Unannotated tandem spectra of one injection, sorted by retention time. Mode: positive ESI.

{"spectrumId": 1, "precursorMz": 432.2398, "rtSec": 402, "msms": [[45.0353, 30], [61.9445, 15], [70.0679, 30], [72.0820, 15], [76.0206, 15], [84.0817, 30], [110.0363, 30], [123.0797, 15], [129.1109, 15], [130.0563, 30], [133.1047, 15], [140.0948, 15], [151.0829, 15], [158.0999, 30], [159.0679, 15], [175.1244, 15], [177.0584, 15], [432.2451, 100]]}

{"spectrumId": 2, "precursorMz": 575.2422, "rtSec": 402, "msms": [[70.0714, 5], [108.0785, 5], [126.8881, 5], [162.7994, 5], [175.1561, 5], [177.1163, 5], [213.0280, 5], [222.1091, 5], [240.8072, 5], [253.7230, 5], [269.1391, 10], [332.1454, 5], [372.2067, 5], [407.2499, 10], [429.1739, 10], [438.2645, 10], [557.3011, 10], [575.2427, 100]]}

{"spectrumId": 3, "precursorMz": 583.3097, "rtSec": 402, "msms": [[40.9776, 8], [55.0114, 8], [57.9067, 8], [86.0963, 15], [100.1232, 8], [127.0385, 8], [130.0387, 8], [131.1179, 15], [169.0665, 8], [205.0510, 8], [229.0342, 8], [247.8763, 8], [277.0936, 8], [335.0639, 8], [340.0706, 8], [369.2274, 15], [575.2326, 23], [583.3099, 100]]}

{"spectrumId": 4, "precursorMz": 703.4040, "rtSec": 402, "msms": [[41.0028, 5], [68.0185, 5], [99.9124, 5], [189.1863, 5], [193.0701, 5], [213.1264, 5], [219.1345, 10], [224.0423, 5], [231.2942, 5], [253.1078, 5], [288.2790, 5], [297.1269, 5], [308.1084, 5], [342.8597, 5], [575.9744, 10], [583.3099, 10], [642.9732, 10], [703.4038, 100]]}

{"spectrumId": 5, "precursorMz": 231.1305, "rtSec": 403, "msms": [[70.0667, 100]]}

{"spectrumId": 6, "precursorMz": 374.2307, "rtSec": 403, "msms": [[46.0663, 8], [70.0667, 100], [84.0882, 8], [115.0906, 8], [136.0703, 12], [173.0883, 8], [212.1161, 8], [215.1252, 8], [224.1074, 8], [225.1079, 8], [237.1140, 8], [253.1055, 8], [254.1305, 8], [270.1174, 12], [282.1744, 8], [287.1561, 12], [295.1195, 8], [374.2346, 54]]}

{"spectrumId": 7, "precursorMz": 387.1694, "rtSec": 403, "msms": [[86.1002, 8], [184.0813, 100]]}

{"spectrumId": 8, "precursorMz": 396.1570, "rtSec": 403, "msms": [[92.0508, 4], [120.0489, 100], [130.0531, 5], [184.0851, 5], [214.0815, 5], [219.0491, 4], [259.1058, 4]]}

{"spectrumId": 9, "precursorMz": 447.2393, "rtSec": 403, "msms": [[57.0713, 6], [70.0678, 13], [112.0399, 6], [115.0921, 6], [120.0504, 26], [129.1044, 13], [130.0275, 6], [149.0290, 26], [156.0461, 6], [162.0256, 13], [273.1308, 19], [319.1409, 13], [325.1264, 13], [332.2067, 19], [342.1417, 13], [360.1615, 13], [429.2203, 19], [447.2421, 100]]}

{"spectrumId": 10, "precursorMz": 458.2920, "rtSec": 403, "msms": [[70.0667, 7], [112.0905, 7], [126.0646, 4], [129.1108, 7], [157.1118, 14], [169.1523, 4], [197.1354, 6], [226.1296, 6], [237.1356, 6], [302.1821, 6], [335.2361, 6], [346.0469, 6], [371.2500, 6], [399.2406, 7], [440.2672, 15], [441.2675, 11], [447.2391, 7], [458.2914, 100]]}

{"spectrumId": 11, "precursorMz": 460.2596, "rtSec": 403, "msms": [[70.0655, 25], [84.0830, 25], [101.1114, 25], [129.1060, 100], [143.0864, 25], [155.0278, 12], [157.1206, 12], [169.1030, 25], [171.1156, 12], [175.1207, 62], [198.1371, 25], [199.0759, 25], [216.1489, 37], [273.1261, 25], [296.1054, 37], [309.1674, 25], [353.2472, 25], [458.2914, 76]]}

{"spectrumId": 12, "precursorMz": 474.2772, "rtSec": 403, "msms": [[84.0843, 6], [129.1044, 73], [184.0813, 42], [185.0837, 24], [230.1542, 18], [246.0388, 28], [247.0384, 16], [264.1066, 25], [265.1125, 56], [323.1907, 14], [341.1961, 6], [344.0811, 78], [345.0776, 100], [377.2121, 6], [460.2401, 6]]}

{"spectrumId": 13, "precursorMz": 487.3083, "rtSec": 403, "msms": [[70.0655, 20], [129.1108, 20], [153.8907, 20], [155.0890, 20], [184.0813, 20], [199.1136, 20], [226.1296, 20], [243.0521, 30], [244.1686, 20], [264.1020, 20], [265.1262, 20], [295.1099, 40], [323.1857, 20], [344.0655, 30], [345.0881, 40], [386.0302, 40], [474.3083, 30], [487.3155, 100]]}

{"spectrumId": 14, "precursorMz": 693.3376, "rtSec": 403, "msms": [[136.0654, 33], [243.0455, 33], [254.8726, 33], [285.8026, 33], [308.0910, 33], [314.8571, 33], [316.8278, 33], [338.0571, 33], [343.3489, 33], [344.0472, 33], [346.0390, 67], [348.0733, 33], [389.0708, 33], [392.0426, 33], [402.2622, 33], [415.2353, 67], [433.8213, 67], [693.3463, 100]]}

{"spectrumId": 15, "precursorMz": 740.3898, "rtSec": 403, "msms": [[124.8965, 10], [138.0562, 10], [154.1890, 10], [159.0927, 10], [186.0811, 10], [187.1216, 10], [189.1283, 20], [204.0901, 41], [223.9433, 10], [275.1435, 10], [286.1924, 31], [291.3148, 10], [366.1472, 92], [375.2304, 100], [481.0226, 20], [489.2689, 31], [578.3342, 41], [740.3976, 41]]}

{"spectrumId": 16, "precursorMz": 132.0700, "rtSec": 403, "msms": [[41.0415, 16], [42.0233, 7], [43.0572, 16], [44.0515, 40], [52.0149, 7], [56.0556, 7], [58.0512, 8], [58.9973, 7], [62.9317, 64], [64.9998, 7], [68.0521, 100], [69.0774, 8], [70.0302, 7], [75.9067, 8], [79.0598, 8], [86.0650, 32], [90.0608, 8], [95.0946, 8]]}

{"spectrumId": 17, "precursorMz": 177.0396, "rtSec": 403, "msms": [[41.0415, 5], [44.0580, 5], [55.0208, 5], [56.9758, 5], [68.0533, 5], [70.0691, 42], [71.0690, 100], [72.0820, 5], [73.9892, 5], [85.0420, 47], [86.0598, 5], [87.0653, 5], [108.9026, 5], [113.0374, 15], [114.0797, 25], [115.0665, 5], [118.0555, 5], [134.1022, 15]]}

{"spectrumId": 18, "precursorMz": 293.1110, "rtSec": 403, "msms": [[74.0618, 6], [86.0624, 11], [88.0423, 9], [114.0587, 15], [132.0691, 100], [160.0657, 49]]}

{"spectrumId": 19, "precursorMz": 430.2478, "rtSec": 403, "msms": [[84.0818, 14], [86.0637, 6], [88.0423, 9], [102.0534, 5], [114.0572, 6], [129.1045, 95], [132.0691, 100], [160.0657, 54], [186.1311, 72], [267.1577, 5], [279.1585, 5], [297.1657, 21], [315.1816, 6], [430.2490, 10]]}

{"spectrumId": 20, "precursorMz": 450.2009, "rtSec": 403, "msms": [[84.0483, 10], [97.0313, 10], [126.0552, 25], [129.1061, 10], [136.0672, 100], [138.0613, 10], [186.1254, 15], [188.0727, 48], [195.0475, 10], [204.0943, 20], [212.0773, 15], [213.0588, 20], [229.1023, 10], [230.0840, 20], [247.1203, 20], [297.1657, 15], [330.0919, 25], [352.0783, 10]]}

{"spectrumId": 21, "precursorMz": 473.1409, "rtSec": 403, "msms": [[184.0795, 25], [246.0367, 10], [264.1113, 36], [344.0787, 100]]}

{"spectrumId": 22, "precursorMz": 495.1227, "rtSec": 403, "msms": [[81.0338, 5], [86.0989, 5], [136.0606, 5], [184.0814, 11], [206.0646, 5], [246.0433, 5], [264.1068, 36], [306.9895, 14], [344.0787, 100], [366.0587, 18], [384.0780, 5], [495.1215, 5]]}

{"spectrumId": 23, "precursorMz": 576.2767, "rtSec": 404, "msms": [[66.8851, 10], [72.0808, 10], [136.0704, 10], [142.0897, 10], [223.1135, 10], [229.1194, 29], [247.1357, 10], [274.0957, 10], [290.0403, 10], [292.0976, 10], [298.1162, 10], [300.0630, 10], [306.9846, 29], [308.0937, 10], [312.1302, 10], [366.0613, 19], [430.2345, 19], [576.2748, 100]]}

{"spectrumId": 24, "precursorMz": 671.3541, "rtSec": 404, "msms": [[72.9317, 14], [76.0426, 14], [77.0336, 14], [169.1122, 14], [186.0774, 14], [203.1137, 14], [204.0963, 43], [252.2076, 14], [266.1411, 14], [268.2983, 14], [300.1701, 57], [312.3363, 14], [341.1912, 14], [348.0972, 14], [372.0929, 14], [397.2385, 14], [468.2586, 100], [503.2507, 88]]}

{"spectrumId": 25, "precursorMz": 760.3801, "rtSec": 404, "msms": [[88.0384, 33], [112.0221, 33], [150.0689, 33], [160.9167, 33], [281.0614, 67], [282.0518, 33], [284.1208, 33], [300.1726, 33], [310.1049, 33], [332.1583, 100], [355.0723, 33], [429.2177, 67], [431.1036, 67], [442.9758, 33], [463.4599, 33], [468.2526, 100], [480.7363, 33], [671.3539, 67]]}

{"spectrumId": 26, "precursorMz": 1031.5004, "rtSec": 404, "msms": [[204.0903, 4], [292.1168, 4], [366.1555, 7], [375.2388, 30], [489.2692, 6], [578.3244, 100], [657.2563, 32], [740.3943, 36], [942.4347, 4], [1013.5070, 4], [1031.5005, 46]]}

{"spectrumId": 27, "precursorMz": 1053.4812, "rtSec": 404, "msms": [[61.9290, 5], [120.9159, 5], [142.8177, 5], [207.7667, 5], [292.0927, 5], [297.7062, 5], [348.0893, 5], [366.1501, 5], [375.2415, 10], [388.8050, 5], [488.0172, 5], [501.1815, 5], [578.3244, 41], [657.2708, 15], [740.4172, 10], [762.3751, 10], [1031.5050, 29], [1053.4895, 100]]}

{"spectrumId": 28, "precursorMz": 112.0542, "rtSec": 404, "msms": [[40.0189, 21], [41.9049, 21], [42.0388, 25], [43.0342, 25], [44.0142, 21], [50.0632, 21], [54.8989, 21], [56.0135, 21], [58.9735, 25], [59.9750, 21], [67.0311, 25], [68.0162, 75], [68.9968, 21], [70.0396, 21], [83.0617, 25], [94.0396, 25], [95.0288, 100], [112.0563, 50]]}

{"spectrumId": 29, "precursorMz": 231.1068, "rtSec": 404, "msms": [[70.0667, 100]]}

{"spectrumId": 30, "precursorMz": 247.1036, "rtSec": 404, "msms": [[56.0493, 5], [70.0667, 13], [84.0470, 10], [136.0639, 100], [148.0699, 10]]}

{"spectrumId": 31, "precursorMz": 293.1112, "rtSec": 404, "msms": [[74.0618, 7], [86.0611, 8], [88.0423, 9], [114.0572, 12], [132.0707, 100], [160.0657, 49]]}

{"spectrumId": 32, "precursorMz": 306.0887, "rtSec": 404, "msms": [[55.0208, 7], [56.0514, 10], [74.0618, 90], [76.0414, 27], [84.0457, 47], [85.0407, 19], [113.0374, 9], [114.0572, 10], [130.0564, 55], [131.0520, 16], [132.0691, 100], [159.0822, 17], [160.0675, 41], [177.0378, 38], [181.0678, 9], [185.0436, 8], [186.0218, 10], [243.0522, 15]]}

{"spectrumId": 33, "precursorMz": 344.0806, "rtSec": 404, "msms": [[57.0702, 7], [60.0806, 7], [70.0667, 11], [74.0582, 7], [81.0364, 47], [84.0483, 7], [86.0989, 21], [88.0410, 7], [98.9860, 29], [113.0374, 7], [125.0034, 11], [131.0584, 7], [159.0786, 7], [166.0648, 11], [177.0397, 11], [184.0776, 100], [264.1068, 58], [299.0487, 11]]}

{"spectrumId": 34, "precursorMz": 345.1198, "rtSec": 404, "msms": [[44.0496, 7], [70.0667, 14], [127.0892, 33], [136.0672, 5], [155.0856, 7], [156.0725, 12], [173.0976, 100], [265.1149, 5]]}

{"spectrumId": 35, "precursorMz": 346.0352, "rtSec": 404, "msms": [[44.0505, 23], [70.0679, 57], [98.9888, 57], [113.1121, 23], [115.1283, 71], [127.0924, 34], [128.0957, 34], [135.0853, 23], [136.0672, 66], [140.0200, 23], [173.0976, 63], [174.0994, 100], [196.0479, 46], [214.0549, 34], [240.0359, 34], [242.0214, 34], [284.0426, 34], [302.0455, 46]]}

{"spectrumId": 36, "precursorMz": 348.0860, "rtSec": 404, "msms": [[97.0313, 5], [136.0672, 100]]}

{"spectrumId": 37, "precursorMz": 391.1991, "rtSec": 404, "msms": [[97.0313, 4], [136.0655, 100]]}

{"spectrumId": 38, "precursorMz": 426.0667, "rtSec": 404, "msms": [[97.0299, 11], [136.0655, 100]]}

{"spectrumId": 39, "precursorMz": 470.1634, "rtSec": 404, "msms": [[97.0313, 10], [130.0516, 6], [136.0688, 100], [142.0328, 8], [162.0257, 8], [179.0537, 14], [208.0687, 25], [214.0240, 6], [226.0811, 10], [238.0846, 17], [243.0522, 8], [245.0721, 6], [256.0948, 15], [269.0677, 8], [273.0590, 6], [291.0800, 11], [386.1216, 21], [434.1436, 8]]}

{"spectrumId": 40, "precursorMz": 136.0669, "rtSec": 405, "msms": [[65.0157, 5], [67.0311, 14], [92.0252, 20], [94.0395, 7], [109.0581, 5], [119.0409, 100], [136.0655, 45]]}

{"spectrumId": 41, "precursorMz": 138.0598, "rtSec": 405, "msms": [[41.0397, 15], [42.0351, 10], [43.0185, 6], [54.0360, 5], [67.0449, 5], [68.0533, 8], [69.0341, 27], [78.0347, 8], [80.0526, 6], [82.0669, 6], [96.0467, 100], [119.0363, 6]]}

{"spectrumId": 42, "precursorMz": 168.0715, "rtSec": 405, "msms": [[41.0388, 5], [43.0194, 11], [45.0325, 5], [53.0416, 5], [54.0360, 5], [56.0513, 11], [58.0458, 5], [68.0521, 16], [70.0643, 11], [74.0243, 11], [80.0513, 11], [81.0363, 11], [94.0709, 11], [95.0658, 16], [96.0481, 100], [109.0684, 11], [122.0606, 11], [138.0563, 16]]}

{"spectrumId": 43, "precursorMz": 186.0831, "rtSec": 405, "msms": [[43.0176, 8], [53.0395, 8], [55.0218, 5], [68.0521, 6], [69.0365, 13], [70.0667, 6], [80.0513, 8], [81.0351, 18], [84.0457, 27], [96.0467, 100], [97.0298, 13], [98.0653, 24], [99.0447, 8], [109.0317, 27], [114.0602, 6], [126.0599, 31], [138.0596, 74], [144.0699, 22]]}

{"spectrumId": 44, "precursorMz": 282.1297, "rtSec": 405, "msms": [[56.0503, 14], [57.0331, 6], [69.0376, 9], [74.0618, 100], [81.0325, 6], [84.0457, 11], [85.0303, 29], [96.0467, 6], [97.0326, 6], [98.0611, 12], [102.0604, 74], [116.0757, 7], [120.0689, 70], [127.0433, 22], [138.0645, 7], [144.0666, 9], [204.0380, 6], [246.1028, 7]]}

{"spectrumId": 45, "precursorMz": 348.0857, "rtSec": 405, "msms": [[97.0312, 4], [136.0671, 100]]}

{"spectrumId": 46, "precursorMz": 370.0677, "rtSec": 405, "msms": [[97.0312, 5], [136.0671, 100]]}

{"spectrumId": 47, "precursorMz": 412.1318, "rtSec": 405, "msms": [[86.0989, 9], [104.1094, 100], [184.0832, 20], [216.0932, 14], [227.9932, 6], [234.1026, 6], [240.1033, 6], [245.0721, 5], [258.1228, 20], [291.0800, 5], [320.0857, 5], [394.1185, 9]]}

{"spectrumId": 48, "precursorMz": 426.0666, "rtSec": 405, "msms": [[97.0298, 11], [136.0655, 100]]}

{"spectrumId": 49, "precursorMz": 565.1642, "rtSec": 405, "msms": [[136.0655, 11], [177.0415, 12], [209.0631, 5], [211.0266, 15], [226.0895, 7], [231.0485, 17], [235.0303, 7], [258.0641, 23], [260.0818, 22], [265.0393, 4], [286.0428, 10], [290.0355, 5], [333.0860, 14], [361.0797, 26], [436.1135, 100], [490.1274, 78], [565.1617, 25]]}

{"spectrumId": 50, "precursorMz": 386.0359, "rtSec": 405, "msms": [[70.0726, 14], [84.0457, 93], [85.0264, 14], [100.0796, 14], [107.0436, 14], [109.0816, 14], [110.0717, 14], [111.0736, 14], [112.0771, 14], [118.0738, 14], [130.0531, 100], [134.0273, 29], [136.0671, 29], [196.0714, 29], [239.2961, 29], [272.0009, 43], [289.1577, 29], [386.0387, 29]]}

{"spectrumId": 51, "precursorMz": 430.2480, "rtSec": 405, "msms": [[84.0830, 12], [129.1061, 100], [169.1067, 4], [186.1291, 80], [267.1599, 4], [279.1584, 8], [297.1681, 16], [315.1840, 7], [430.2489, 12]]}

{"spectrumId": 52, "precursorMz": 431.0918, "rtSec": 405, "msms": [[81.0338, 22], [112.0533, 100], [129.1077, 18], [130.1060, 6], [136.0229, 12], [186.1310, 11], [187.1352, 8], [204.0520, 14]]}

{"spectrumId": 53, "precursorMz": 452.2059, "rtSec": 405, "msms": [[81.0338, 7], [112.0518, 19], [126.0599, 7], [136.0655, 100], [186.0831, 11], [202.9694, 7], [204.0982, 7], [249.1125, 15], [252.1317, 11], [298.9879, 7]]}

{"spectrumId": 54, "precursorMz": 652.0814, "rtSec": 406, "msms": [[249.0571, 5], [296.9598, 5], [314.9720, 5], [328.0320, 5], [329.0254, 7], [346.0418, 5], [347.0385, 5], [369.0196, 5], [427.0105, 99], [448.9886, 100], [652.0746, 35]]}

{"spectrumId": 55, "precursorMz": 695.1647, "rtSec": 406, "msms": [[136.0655, 14], [348.0813, 100]]}

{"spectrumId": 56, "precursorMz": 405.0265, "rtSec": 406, "msms": [[69.0353, 4], [97.0313, 100]]}

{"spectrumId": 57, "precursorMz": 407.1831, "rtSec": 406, "msms": [[84.0457, 12], [126.0599, 49], [138.0597, 100], [144.0700, 16], [168.0703, 26], [186.0832, 22], [204.0943, 28]]}

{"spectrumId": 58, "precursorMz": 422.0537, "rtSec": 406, "msms": [[97.0313, 100]]}

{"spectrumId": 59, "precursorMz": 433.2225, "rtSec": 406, "msms": [[97.0327, 100], [113.0374, 5], [158.0964, 7], [175.1283, 11], [227.0775, 5], [269.1369, 6], [287.1492, 6], [415.2098, 5], [433.2218, 50]]}

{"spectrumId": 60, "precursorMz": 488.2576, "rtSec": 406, "msms": [[42.0297, 9], [59.0437, 9], [70.0608, 9], [72.9617, 9], [100.8940, 9], [101.1086, 9], [116.0727, 9], [129.1109, 27], [147.1172, 18], [176.9594, 18], [227.1284, 18], [244.1732, 46], [252.1072, 18], [269.1415, 18], [373.2053, 18], [415.2184, 27], [433.2218, 27], [488.2626, 100]]}

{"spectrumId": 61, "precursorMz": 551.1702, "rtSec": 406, "msms": [[136.0655, 64], [147.0797, 8], [186.0851, 8], [204.0963, 8], [244.1754, 8], [348.0789, 100], [373.1999, 8]]}

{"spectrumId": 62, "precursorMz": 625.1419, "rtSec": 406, "msms": [[97.0299, 7], [138.0597, 8], [168.0703, 9], [186.0832, 17], [204.0943, 100], [405.0268, 11]]}

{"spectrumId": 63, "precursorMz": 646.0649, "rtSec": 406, "msms": [[97.0299, 4], [138.0597, 10], [168.0703, 12], [186.0794, 22], [204.0963, 84], [312.9352, 7], [405.0268, 14], [442.9759, 100], [460.9915, 5], [646.0562, 15]]}

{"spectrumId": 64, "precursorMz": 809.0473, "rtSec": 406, "msms": [[97.0313, 48], [274.9806, 8], [292.9942, 8], [307.0413, 13], [405.0211, 100], [442.9759, 8], [484.9950, 25], [501.0464, 5], [809.0473, 20]]}

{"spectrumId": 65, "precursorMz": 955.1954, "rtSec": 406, "msms": [[348.0841, 100]]}

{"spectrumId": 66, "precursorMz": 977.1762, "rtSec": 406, "msms": [[348.0841, 100], [427.0078, 11], [551.1674, 5], [630.0886, 21], [774.0804, 6], [977.1780, 6]]}

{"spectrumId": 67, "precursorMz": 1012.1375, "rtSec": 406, "msms": [[186.0832, 5], [204.0943, 100], [405.0268, 5], [608.1155, 28], [809.0513, 78]]}

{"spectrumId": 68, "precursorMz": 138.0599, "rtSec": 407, "msms": [[41.0397, 12], [42.0351, 9], [67.0438, 10], [68.0522, 16], [69.0365, 16], [78.0360, 8], [82.0695, 7], [96.0481, 100]]}

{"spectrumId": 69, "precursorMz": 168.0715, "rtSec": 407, "msms": [[43.0185, 5], [68.0498, 6], [69.0353, 11], [82.0669, 5], [96.0481, 100], [138.0580, 11]]}

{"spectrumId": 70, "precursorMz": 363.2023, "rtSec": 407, "msms": [[60.0468, 50], [84.0818, 79], [96.0454, 10], [101.1086, 22], [102.0591, 18], [129.1061, 100], [130.0917, 59], [136.0688, 13], [147.1189, 61], [170.1336, 10], [199.1138, 10], [216.1408, 24], [234.1501, 74], [268.1441, 17], [286.1475, 10], [309.1653, 10], [345.1876, 22], [363.2061, 41]]}

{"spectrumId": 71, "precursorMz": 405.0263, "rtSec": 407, "msms": [[97.0313, 100]]}

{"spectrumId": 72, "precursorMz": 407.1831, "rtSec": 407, "msms": [[84.0457, 10], [96.0467, 5], [97.0299, 4], [126.0584, 54], [138.0597, 100], [144.0700, 16], [168.0703, 27], [186.0813, 19], [204.0923, 28]]}

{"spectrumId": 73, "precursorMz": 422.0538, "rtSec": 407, "msms": [[97.0313, 100]]}

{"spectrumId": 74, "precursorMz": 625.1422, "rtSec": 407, "msms": [[97.0313, 6], [138.0597, 11], [168.0703, 8], [186.0832, 20], [204.0943, 100], [405.0240, 8]]}

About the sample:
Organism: Homo sapiens
Instrument: ABI Sciex 6600 TripleTOF
Strain: MCF-7
Material: breast cancer cells
Genotype: YEATS9 knockdown
Run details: sample source: MCF-7 cell; chromatography: Reversed phase; ACQUITY UPLC BEH Amide (100 x 2.1mm,1.7um)
Project: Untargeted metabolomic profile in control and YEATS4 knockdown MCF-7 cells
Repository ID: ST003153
